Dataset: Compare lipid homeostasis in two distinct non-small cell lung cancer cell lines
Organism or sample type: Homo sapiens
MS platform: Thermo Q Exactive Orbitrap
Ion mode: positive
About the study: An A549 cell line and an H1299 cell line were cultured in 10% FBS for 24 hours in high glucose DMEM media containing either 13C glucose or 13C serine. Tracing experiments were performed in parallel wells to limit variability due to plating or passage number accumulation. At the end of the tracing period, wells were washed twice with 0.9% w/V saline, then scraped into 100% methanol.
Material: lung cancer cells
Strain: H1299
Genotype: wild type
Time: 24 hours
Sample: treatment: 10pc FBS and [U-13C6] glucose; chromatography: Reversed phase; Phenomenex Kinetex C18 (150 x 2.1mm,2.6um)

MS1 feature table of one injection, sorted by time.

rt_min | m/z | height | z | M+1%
15.17 | 881.7572 | 1.5e6 | - | -
15.17 | 754.6558 | 3.7e5 | - | -
15.18 | 815.6465 | 4.4e5 | - | -
15.19 | 691.5977 | 6.7e5 | 1 | 50
15.19 | 665.5820 | 6.5e5 | 1 | 41
15.19 | 811.6320 | 1.5e6 | 1 | 55
15.19 | 830.6040 | 1.1e6 | 1 | 45
15.19 | 662.5716 | 8.5e5 | 1 | 51
15.19 | 976.7663 | 5.1e5 | - | -
15.19 | 923.7105 | 4.4e5 | - | -
15.19 | 616.6019 | 4.0e5 | - | -
15.19 | 920.7004 | 3.9e5 | - | -
15.19 | 620.6152 | 3.6e5 | - | -
15.20 | 688.5874 | 4.7e5 | 1 | 48
15.20 | 699.6245 | 3.9e5 | - | -
15.21 | 827.7004 | 8.4e5 | 1 | 44
15.21 | 693.6041 | 5.5e5 | 1 | 50
15.22 | 632.5608 | 6.1e5 | 1 | 50
15.22 | 701.6312 | 5.9e5 | 1 | 69
15.22 | 876.7066 | 3.7e5 | - | -
15.22 | 918.6949 | 3.5e5 | - | -
15.22 | 700.6279 | 3.3e5 | - | -
15.24 | 705.6445 | 5.2e5 | 1 | 43
15.24 | 921.7026 | 3.6e5 | - | -
15.25 | 895.6899 | 9.4e5 | - | -
15.25 | 872.6929 | 8.7e5 | - | -
15.25 | 870.6864 | 7.5e5 | - | -
15.25 | 798.6822 | 7.2e5 | 1 | 66
15.25 | 874.6995 | 6.4e5 | - | -
15.25 | 763.6223 | 4.7e5 | 1 | 50
15.25 | 922.7081 | 4.3e5 | - | -
15.25 | 771.6498 | 3.2e5 | - | -
15.25 | 896.6932 | 1.3e6 | 1 | 83
15.25 | 899.7033 | 1.0e6 | 1 | 46
15.25 | 826.6687 | 8.5e5 | - | -
15.25 | 759.6095 | 7.8e5 | 1 | 67
15.25 | 864.6909 | 4.6e5 | - | -
15.26 | 810.6824 | 1.8e6 | 1 | 56
15.27 | 772.2741 | 1.8e6 | 1 | 63
15.27 | 898.7864 | 4.5e5 | 1 | 69
15.28 | 601.4862 | 6.4e5 | - | -
15.28 | 988.7666 | 3.5e5 | 1 | 72
15.28 | 827.6722 | 3.3e5 | 1 | 50
15.28 | 865.6940 | 3.2e5 | - | -
15.29 | 850.6688 | 1.7e6 | 1 | 57
15.29 | 758.6061 | 1.6e6 | - | -
15.29 | 850.8483 | 1.3e6 | - | -
15.29 | 828.7746 | 8.0e5 | - | -
15.29 | 859.8788 | 6.1e5 | 1 | 70
15.30 | 871.6897 | 6.8e5 | - | -
15.31 | 1164.8353 | 3.2e5 | 1 | 70
15.32 | 845.8317 | 3.2e6 | 1 | 69
15.32 | 831.7849 | 2.1e6 | - | -
15.32 | 851.8517 | 1.5e6 | 1 | 64
15.32 | 830.7815 | 1.3e6 | - | -
15.32 | 868.6796 | 9.3e5 | 1 | 60
15.32 | 873.6964 | 8.2e5 | - | -
15.32 | 858.8752 | 6.4e5 | - | -
15.32 | 875.7029 | 6.4e5 | - | -
15.32 | 861.8856 | 4.5e5 | 1 | 53
15.32 | 850.7870 | 3.7e5 | - | -
15.32 | 877.7096 | 3.6e5 | - | -
15.32 | 833.7916 | 3.0e6 | 1 | 78
15.32 | 839.8116 | 2.6e6 | 1 | 72
15.32 | 849.8451 | 2.2e6 | - | -
15.32 | 844.8284 | 2.2e6 | - | -
15.32 | 855.8652 | 9.6e5 | 1 | 75
15.32 | 692.6549 | 5.7e5 | 1 | 54
15.33 | 616.5831 | 5.3e5 | - | -
15.34 | 845.8085 | 4.5e5 | - | -
15.34 | 569.2997 | 4.3e5 | - | -
15.35 | 836.7779 | 2.2e6 | 1 | 56
15.35 | 840.7914 | 1.0e6 | 1 | 71
15.35 | 852.7393 | 8.4e5 | 1 | 63
15.35 | 848.7258 | 6.7e5 | 1 | 65
15.35 | 634.6400 | 5.5e5 | 1 | 35
15.35 | 846.8117 | 5.3e5 | 1 | 61
15.35 | 652.6514 | 4.7e5 | 1 | 37
15.36 | 834.6793 | 3.1e6 | 1 | 59
15.36 | 843.8250 | 2.8e6 | - | -
15.36 | 840.6994 | 2.7e6 | 1 | 48
15.36 | 620.5976 | 2.4e6 | 1 | 46
15.36 | 804.7207 | 2.1e6 | 1 | 51
15.36 | 832.7882 | 1.9e6 | - | -
15.36 | 615.5798 | 1.7e6 | - | -
15.36 | 632.6331 | 1.4e6 | 1 | 48
15.36 | 844.7125 | 1.2e6 | 1 | 52
15.36 | 650.6444 | 1.2e6 | 1 | 48
15.36 | 829.7782 | 1.1e6 | - | -
15.36 | 816.7608 | 9.7e5 | 1 | 63
15.36 | 817.7152 | 9.0e5 | - | -
15.36 | 857.8719 | 7.8e5 | - | -
15.36 | 856.7529 | 6.4e5 | 1 | 59
15.36 | 719.6196 | 5.7e5 | 1 | 49
15.36 | 860.7691 | 5.2e5 | - | -
15.36 | 820.7733 | 5.0e5 | - | -
15.36 | 717.6132 | 4.9e5 | - | -
15.36 | 629.5818 | 4.4e5 | 1 | 34
15.36 | 714.6028 | 3.6e5 | 1 | 51
15.36 | 799.7042 | 3.4e5 | - | -
15.36 | 602.4891 | 3.3e5 | - | -
15.37 | 808.7341 | 1.2e6 | 1 | 76
15.37 | 844.8049 | 6.7e5 | - | -
15.37 | 1500.4105 | 4.6e5 | - | -
15.37 | 649.5871 | 4.5e5 | 1 | 48
15.37 | 782.6511 | 3.4e5 | - | -
15.38 | 659.6207 | 3.3e5 | - | -
15.39 | 924.7152 | 4.0e5 | 1 | 87
15.39 | 787.6903 | 3.4e5 | - | -
15.39 | 614.5765 | 2.1e6 | - | -
15.39 | 630.5970 | 1.3e6 | - | -
15.39 | 626.5716 | 4.6e5 | - | -
15.39 | 591.5347 | 3.4e5 | 1 | 43
15.39 | 718.6168 | 3.3e5 | - | -
15.39 | 786.6874 | 3.3e5 | - | -
15.39 | 784.6219 | 3.3e5 | 1 | 53
15.39 | 832.6220 | 3.2e5 | - | -
15.40 | 776.6530 | 2.2e6 | 1 | 48
15.40 | 800.6536 | 1.3e6 | 1 | 55
15.40 | 595.5598 | 1.3e6 | - | -
15.40 | 838.7132 | 6.3e5 | 1 | 47
15.40 | 844.7335 | 6.1e5 | 1 | 53
15.40 | 850.7536 | 5.3e5 | 1 | 49
15.40 | 594.5450 | 5.0e5 | - | -
15.40 | 779.6633 | 4.7e5 | 1 | 63
15.40 | 652.5324 | 3.8e5 | 1 | 54
15.40 | 789.6974 | 3.8e5 | 1 | 71
15.40 | 788.6931 | 3.4e5 | - | -
15.41 | 686.5739 | 2.8e6 | 1 | 43
15.41 | 646.5814 | 1.8e6 | 1 | 43
15.41 | 852.6841 | 1.1e6 | 1 | 55
15.41 | 680.6127 | 8.0e5 | - | -
15.41 | 909.8462 | 6.8e5 | - | -
15.41 | 857.7010 | 4.7e5 | 1 | 42
15.41 | 827.7108 | 4.4e5 | - | -
15.41 | 1501.4107 | 4.1e5 | - | -
15.41 | 1499.4120 | 3.9e5 | - | -
15.41 | 896.7709 | 3.3e5 | 1 | 71
15.42 | 848.7469 | 4.6e5 | 1 | 67
15.44 | 855.6939 | 5.6e5 | 1 | 58
15.45 | 926.8185 | 6.8e5 | - | -
15.45 | 817.6544 | 4.8e5 | 1 | 59
15.45 | 684.6498 | 4.6e5 | 1 | 51
15.46 | 634.6129 | 6.6e5 | 1 | 38
15.46 | 860.6930 | 4.2e5 | 1 | 76
15.48 | 807.6859 | 7.8e5 | - | -
15.49 | 808.6225 | 1.1e6 | 1 | 48
15.50 | 809.6924 | 5.5e5 | 1 | 61
15.51 | 805.6794 | 7.3e5 | 1 | 58
15.51 | 624.6199 | 5.5e5 | - | -
15.52 | 802.6691 | 2.5e6 | - | -
15.52 | 604.6026 | 1.4e6 | 1 | 43
15.52 | 746.6084 | 1.1e6 | 1 | 49
15.52 | 894.6955 | 6.8e5 | - | -
15.52 | 804.6761 | 6.5e5 | - | -
15.52 | 606.6092 | 4.9e5 | - | -
15.52 | 657.6033 | 4.6e5 | 1 | 42
15.52 | 808.6891 | 3.8e5 | - | -
15.52 | 608.6161 | 3.5e5 | - | -
15.52 | 626.6267 | 3.3e5 | 1 | 41
15.53 | 622.6133 | 1.3e6 | 1 | 47
15.53 | 566.6210 | 3.9e5 | - | -
15.54 | 570.5848 | 1.2e6 | 1 | 57
15.54 | 576.6050 | 7.3e5 | - | -
15.54 | 582.6252 | 6.7e5 | 1 | 49
15.54 | 537.5239 | 5.7e5 | 1 | 36
15.54 | 547.5575 | 5.2e5 | - | -
15.54 | 559.5976 | 5.1e5 | - | -
15.54 | 620.6555 | 3.3e5 | - | -
15.54 | 592.5671 | 3.3e5 | 1 | 51
15.55 | 837.6819 | 3.1e6 | 1 | 55
15.55 | 821.7199 | 2.4e6 | 1 | 51
15.55 | 803.6725 | 1.3e6 | - | -
15.55 | 550.5676 | 1.2e6 | - | -
15.55 | 568.5781 | 1.2e6 | 1 | 59
15.55 | 834.6371 | 1.1e6 | 1 | 67
15.55 | 566.5712 | 1.0e6 | - | -
15.55 | 540.5341 | 9.6e5 | 1 | 38
15.55 | 833.7607 | 9.5e5 | 1 | 58
15.55 | 580.6184 | 9.3e5 | 1 | 53
15.55 | 560.6009 | 9.2e5 | - | -
15.55 | 548.5608 | 9.2e5 | - | -
15.55 | 554.5810 | 9.0e5 | 1 | 51
15.55 | 562.6077 | 8.9e5 | 1 | 55
15.55 | 572.5915 | 8.7e5 | 1 | 50
15.55 | 558.5446 | 8.7e5 | 1 | 37
15.55 | 578.6117 | 8.5e5 | - | -
15.55 | 558.5943 | 8.1e5 | - | -
15.55 | 551.5710 | 7.4e5 | - | -
15.55 | 549.5643 | 7.3e5 | - | -
15.55 | 564.6146 | 6.7e5 | 1 | 46
15.55 | 567.5747 | 6.5e5 | - | -
15.55 | 556.5875 | 6.3e5 | - | -
15.55 | 575.6016 | 5.9e5 | - | -
15.55 | 579.6150 | 5.7e5 | - | -
15.55 | 546.5542 | 5.6e5 | - | -
15.55 | 561.6044 | 5.5e5 | - | -
15.55 | 577.6082 | 5.3e5 | - | -
15.55 | 693.6281 | 5.3e5 | 1 | 46
15.55 | 564.5648 | 5.0e5 | - | -
15.55 | 837.7738 | 4.9e5 | - | -
15.55 | 898.7090 | 4.4e5 | - | -
15.55 | 555.5346 | 4.0e5 | 1 | 56
15.55 | 584.6319 | 4.0e5 | 1 | 33
15.55 | 901.7190 | 3.1e5 | 1 | 63
15.56 | 636.6561 | 3.1e6 | - | -
15.56 | 825.7337 | 1.9e6 | 1 | 61
15.56 | 829.7469 | 1.9e6 | 1 | 57
15.56 | 552.5742 | 1.2e6 | 1 | 50
15.56 | 574.5983 | 6.6e5 | - | -
15.56 | 896.7020 | 4.4e5 | - | -
15.56 | 557.5909 | 4.4e5 | - | -
15.56 | 839.7803 | 3.8e5 | 1 | 58
15.57 | 676.6480 | 6.4e5 | - | -
15.57 | 619.6516 | 5.0e5 | - | -
15.57 | 900.7156 | 3.3e5 | - | -
15.59 | 792.7080 | 1.9e6 | 1 | 61
15.59 | 658.6621 | 1.6e6 | - | -
15.59 | 641.6549 | 9.9e5 | - | -
15.59 | 674.7157 | 4.7e5 | 1 | 64
15.59 | 680.6443 | 3.6e5 | 1 | 56
15.59 | 688.6711 | 3.5e5 | 1 | 46
15.60 | 632.6252 | 3.2e6 | 1 | 48
15.60 | 636.6391 | 2.9e6 | - | -
15.60 | 662.6755 | 2.8e6 | 1 | 61
15.60 | 644.6652 | 2.5e6 | 1 | 59
15.60 | 646.6721 | 2.2e6 | 1 | 52
15.60 | 642.6584 | 2.1e6 | 1 | 64
15.60 | 661.6721 | 1.7e6 | - | -
15.60 | 640.6519 | 1.5e6 | - | -
15.60 | 841.7155 | 1.4e6 | 1 | 61
15.60 | 659.6654 | 1.2e6 | - | -
15.60 | 638.6463 | 9.9e5 | - | -
15.60 | 670.6105 | 9.1e5 | 1 | 56
15.60 | 650.6855 | 7.9e5 | 1 | 58
15.60 | 639.6488 | 7.6e5 | - | -
15.60 | 674.6237 | 7.3e5 | 1 | 58
15.60 | 670.7024 | 6.1e5 | 1 | 58
15.60 | 684.6581 | 4.7e5 | 1 | 52
15.60 | 682.6508 | 4.5e5 | - | -
15.60 | 660.6687 | 2.4e6 | - | -
15.60 | 666.6890 | 2.0e6 | 1 | 42
15.61 | 656.6571 | 1.1e6 | 1 | 65
15.61 | 683.6539 | 3.3e5 | - | -
15.62 | 829.6870 | 4.0e5 | - | -
15.63 | 906.2601 | 1.8e6 | 1 | 78
15.63 | 637.6427 | 7.0e5 | - | -
15.66 | 802.6330 | 2.0e6 | 1 | 57
15.66 | 629.6225 | 1.1e6 | - | -
15.66 | 927.8051 | 7.1e5 | 1 | 63
15.66 | 828.6842 | 6.5e5 | - | -
15.66 | 604.6186 | 6.5e5 | - | -
15.66 | 625.6089 | 6.1e5 | - | -
15.66 | 598.5983 | 5.7e5 | 1 | 58
15.66 | 626.6124 | 5.3e5 | - | -
15.66 | 605.6212 | 4.4e5 | - | -
15.66 | 603.6146 | 4.4e5 | - | -
15.66 | 600.6049 | 4.3e5 | - | -
15.66 | 623.6021 | 4.2e5 | - | -
15.66 | 607.6280 | 3.6e5 | - | -
15.66 | 624.6052 | 3.5e5 | - | -
15.67 | 614.5719 | 2.7e6 | 1 | 41
15.67 | 582.5447 | 1.2e6 | 1 | 43
15.67 | 592.5785 | 1.0e6 | 1 | 52
15.67 | 627.6158 | 1.0e6 | 1 | 63
15.67 | 594.5850 | 9.7e5 | 1 | 51
15.67 | 617.5816 | 9.6e5 | 1 | 58
15.67 | 876.6846 | 7.0e5 | 1 | 57
15.67 | 591.5750 | 5.7e5 | - | -
15.67 | 602.6115 | 5.5e5 | - | -
15.67 | 606.6251 | 5.4e5 | - | -
15.67 | 619.5882 | 4.7e5 | - | -
15.67 | 608.6316 | 4.0e5 | 1 | 48
15.67 | 806.6462 | 3.9e5 | 1 | 60
15.67 | 633.6356 | 3.8e5 | - | -
15.67 | 589.5681 | 3.8e5 | - | -
15.67 | 641.6634 | 3.8e5 | - | -
15.67 | 601.6079 | 3.5e5 | - | -
15.67 | 910.7901 | 3.5e5 | 1 | 51
15.67 | 620.5901 | 3.3e5 | - | -
15.68 | 576.5839 | 1.0e6 | 1 | 58
15.68 | 578.5903 | 9.8e5 | 1 | 43
15.68 | 619.5274 | 8.2e5 | 1 | 44
15.68 | 590.5718 | 7.7e5 | - | -
15.68 | 596.5916 | 7.7e5 | 1 | 60
15.68 | 1002.7825 | 5.8e5 | 1 | 68
15.68 | 568.5568 | 3.9e5 | 1 | 48
15.68 | 639.6555 | 3.8e5 | - | -
15.68 | 572.5709 | 3.5e5 | - | -
15.68 | 634.5775 | 3.2e5 | 1 | 44
15.69 | 584.5609 | 1.4e6 | 1 | 43
15.69 | 566.5502 | 1.1e6 | 1 | 37
15.69 | 596.6009 | 1.1e6 | 1 | 54
15.69 | 594.5944 | 9.5e5 | - | -
15.69 | 598.6078 | 7.7e5 | 1 | 40
15.69 | 574.5771 | 7.2e5 | - | -
15.69 | 592.5877 | 7.1e5 | 1 | 46
15.69 | 595.5977 | 6.5e5 | - | -
15.69 | 580.5973 | 6.3e5 | 1 | 38
15.69 | 575.5807 | 5.7e5 | - | -
15.69 | 586.5678 | 5.6e5 | 1 | 35
15.69 | 600.6147 | 4.1e5 | 1 | 44
15.69 | 590.5811 | 3.9e5 | - | -
15.69 | 606.5428 | 3.4e5 | - | -
15.70 | 560.6016 | 6.2e5 | - | -
15.70 | 553.5780 | 4.0e5 | - | -
15.70 | 591.5844 | 3.8e5 | - | -
15.70 | 573.5739 | 3.8e5 | - | -
15.71 | 628.5513 | 1.2e6 | 1 | 46
15.71 | 568.5785 | 6.0e5 | - | -
15.71 | 581.5509 | 5.6e5 | - | -
15.71 | 561.6050 | 4.9e5 | - | -
15.71 | 563.5402 | 4.8e5 | 1 | 39
15.71 | 576.6051 | 3.9e5 | - | -
15.71 | 547.5579 | 3.8e5 | - | -
15.71 | 902.7024 | 3.4e5 | 1 | 56
15.72 | 832.6619 | 9.3e5 | 1 | 68
15.72 | 753.4287 | 7.2e5 | 1 | 32
15.72 | 548.5614 | 7.2e5 | - | -
15.72 | 540.5345 | 6.9e5 | 1 | 33
15.72 | 562.6083 | 6.0e5 | 1 | 56
15.72 | 558.5948 | 5.4e5 | - | -
15.72 | 549.5648 | 5.1e5 | - | -
15.72 | 564.6150 | 4.9e5 | 1 | 44
15.72 | 556.5882 | 4.8e5 | - | -
15.72 | 559.5982 | 4.3e5 | - | -
15.72 | 579.6152 | 3.3e5 | - | -
15.73 | 550.5680 | 9.1e5 | 1 | 52
15.73 | 570.5853 | 5.8e5 | 1 | 47
15.73 | 558.5450 | 4.7e5 | 1 | 38
15.73 | 569.5818 | 4.2e5 | - | -
15.73 | 578.6119 | 4.2e5 | - | -
15.73 | 546.5546 | 4.0e5 | - | -
15.73 | 574.5986 | 3.9e5 | - | -
15.73 | 567.5750 | 3.8e5 | - | -
15.73 | 585.6044 | 3.8e5 | 1 | 51
15.73 | 828.6487 | 1.5e6 | 1 | 59
15.73 | 552.5746 | 8.8e5 | - | -
15.73 | 861.7370 | 7.7e5 | - | -
15.73 | 554.5814 | 6.4e5 | - | -
15.73 | 846.6738 | 5.5e5 | - | -
15.73 | 580.6187 | 4.9e5 | 1 | 45
15.73 | 537.5244 | 4.8e5 | 1 | 39
15.73 | 572.5919 | 4.1e5 | 1 | 55
15.73 | 557.5915 | 3.2e5 | - | -
15.74 | 856.7201 | 6.6e5 | - | -
15.74 | 860.7337 | 6.6e5 | - | -
15.74 | 865.7495 | 3.7e5 | 1 | 61
15.75 | 857.7234 | 6.8e5 | - | -
15.75 | 858.7268 | 6.2e5 | - | -
15.75 | 853.7100 | 5.6e5 | - | -
15.77 | 844.6800 | 1.3e6 | 1 | 60
15.77 | 859.7302 | 7.6e5 | - | -
15.77 | 854.7137 | 6.0e5 | - | -
15.77 | 855.7168 | 6.0e5 | - | -
15.77 | 862.7401 | 5.8e5 | - | -
15.77 | 863.7435 | 5.8e5 | 1 | 63
15.77 | 832.7340 | 4.2e5 | 1 | 46
15.78 | 852.6849 | 1.6e6 | 1 | 58
15.78 | 848.6945 | 8.8e5 | - | -
15.78 | 849.6971 | 8.7e5 | 1 | 71
15.78 | 826.7140 | 5.0e5 | - | -
15.78 | 716.6344 | 3.8e5 | - | -
15.78 | 947.9683 | 3.7e5 | 1 | 77
15.79 | 906.8361 | 1.7e6 | - | -
15.79 | 657.6448 | 1.7e6 | 1 | 50
15.79 | 656.6417 | 1.2e6 | - | -
15.79 | 635.6171 | 6.6e5 | - | -
15.79 | 909.7890 | 5.6e5 | - | -
15.79 | 665.6717 | 4.7e5 | - | -
15.79 | 667.6784 | 4.5e5 | 1 | 60
15.79 | 663.6648 | 4.1e5 | - | -
15.79 | 842.7070 | 3.2e5 | - | -
15.80 | 647.6108 | 5.5e5 | - | -
15.80 | 664.6680 | 3.2e5 | - | -
15.80 | 661.6583 | 5.5e5 | - | -
15.81 | 655.6382 | 2.2e6 | - | -
15.81 | 653.6316 | 1.7e6 | - | -
15.81 | 634.6137 | 1.5e6 | - | -
15.81 | 654.6349 | 1.3e6 | - | -
15.81 | 649.6180 | 5.3e5 | - | -
15.81 | 660.5934 | 4.5e5 | - | -
15.81 | 662.5998 | 3.5e5 | 1 | 65
15.82 | 620.6009 | 1.4e6 | 1 | 61
15.82 | 618.5943 | 1.3e6 | - | -
15.82 | 622.6075 | 1.2e6 | 1 | 51
15.82 | 651.6248 | 1.1e6 | - | -
15.82 | 619.5975 | 8.8e5 | - | -
15.82 | 624.6144 | 7.5e5 | 1 | 55
15.82 | 847.6913 | 6.0e5 | - | -
15.82 | 660.6548 | 4.4e5 | - | -
15.82 | 648.6147 | 4.2e5 | - | -
15.82 | 626.6212 | 3.8e5 | 1 | 62
15.82 | 658.5875 | 3.7e5 | - | -
15.82 | 670.5770 | 3.5e5 | 1 | 48
15.82 | 614.5813 | 3.5e5 | - | -
15.82 | 666.6748 | 3.4e5 | - | -
15.82 | 613.5774 | 3.4e5 | - | -
15.82 | 885.7240 | 3.3e5 | 1 | 40
15.83 | 640.5877 | 2.9e6 | 1 | 43
